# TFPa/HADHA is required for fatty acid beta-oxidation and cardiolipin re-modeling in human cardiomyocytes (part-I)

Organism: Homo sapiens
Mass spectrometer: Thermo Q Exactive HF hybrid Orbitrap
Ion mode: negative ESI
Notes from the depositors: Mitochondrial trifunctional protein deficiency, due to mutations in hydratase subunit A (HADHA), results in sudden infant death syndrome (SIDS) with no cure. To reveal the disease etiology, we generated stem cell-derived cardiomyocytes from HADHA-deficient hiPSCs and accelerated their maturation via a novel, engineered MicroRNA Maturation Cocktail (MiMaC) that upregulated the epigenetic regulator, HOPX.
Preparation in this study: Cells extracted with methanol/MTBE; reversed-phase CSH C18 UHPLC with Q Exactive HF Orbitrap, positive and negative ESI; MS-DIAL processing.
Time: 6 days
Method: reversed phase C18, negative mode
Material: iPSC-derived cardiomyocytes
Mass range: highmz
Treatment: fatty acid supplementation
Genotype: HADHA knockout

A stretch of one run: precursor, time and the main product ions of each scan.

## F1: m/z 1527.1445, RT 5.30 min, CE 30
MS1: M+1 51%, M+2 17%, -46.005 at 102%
strong (>30%): 255.2325 304.2530
medium (5-30%): 76.1474 78.4614 81.3641 87.7201 101.8554 131.8608 213.2242 256.2368 280.3304 305.5606 560.7349 658.9747 718.5392 719.5412 832.4340 877.1783 1437.4553

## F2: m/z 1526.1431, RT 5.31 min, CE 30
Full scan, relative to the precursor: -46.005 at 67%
strong (>30%): 255.2330 718.5384
medium (5-30%): 304.2426
weak (<5%): 84.7801 86.6061 98.0525 125.8072 282.7089 415.9073 480.3114 711.3596 1186.2915 1276.6427

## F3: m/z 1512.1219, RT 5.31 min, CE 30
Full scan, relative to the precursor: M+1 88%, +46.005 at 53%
strong (>30%): 255.2327 304.2316 718.5410
medium (5-30%): 70.2000 70.9642 136.7757 138.2612 253.3101 523.9261 718.0542

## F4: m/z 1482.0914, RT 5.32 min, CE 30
strong (>30%): 303.2330 748.5288
medium (5-30%): 78.9578 259.2420 304.2361 444.2895 462.2986
weak (<5%): 140.0106 196.0375 303.2732 329.2479

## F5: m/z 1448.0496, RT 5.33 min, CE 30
strong (>30%): 279.2333 303.2322 304.2632 712.7853 748.5286
medium (5-30%): 80.9349 87.9145 182.0963 186.8888 266.0588 593.5462 661.2679

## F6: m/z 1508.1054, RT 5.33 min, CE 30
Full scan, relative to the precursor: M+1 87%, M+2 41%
strong (>30%): 304.2335 329.2486 774.5518
medium (5-30%): 124.5041 132.0432 145.9335 291.7750 324.9418 405.2271 1153.5175 1215.8265

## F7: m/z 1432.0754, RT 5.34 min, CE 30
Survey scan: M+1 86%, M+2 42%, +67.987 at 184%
strong (>30%): 279.2328 698.5141
medium (5-30%): 78.9222 154.2020 237.0514 304.2350 334.8792 436.2799 711.3156
weak (<5%): 82.0987

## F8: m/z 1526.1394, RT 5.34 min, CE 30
strong (>30%): 255.2330 718.5402
medium (5-30%): 304.2525
weak (<5%): 255.2101

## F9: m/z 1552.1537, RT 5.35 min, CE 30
strong (>30%): 255.2336
medium (5-30%): 82.0622 83.8839 106.3829 140.5448 256.2353 281.2491 286.7529 304.2649 359.0516 378.6353 387.5782 744.5572 815.1649 1137.6104 1400.7161

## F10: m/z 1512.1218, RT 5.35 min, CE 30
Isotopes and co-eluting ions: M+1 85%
strong (>30%): 255.2329
medium (5-30%): 238.9897 304.2454 718.5391
weak (<5%): 71.4181 84.1558 89.8354 92.0043 93.9193 125.2361 175.0376 249.1673 712.4680 747.2280 1109.3459 1121.3906

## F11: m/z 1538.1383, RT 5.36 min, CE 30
strong (>30%): 255.2334
medium (5-30%): 131.4943 147.0713 243.1684 281.2491 718.5475 744.5548

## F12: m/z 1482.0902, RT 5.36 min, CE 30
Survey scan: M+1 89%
strong (>30%): 303.2326 304.2349 748.5292
medium (5-30%): 128.0970 394.1469 444.5272 1085.5712
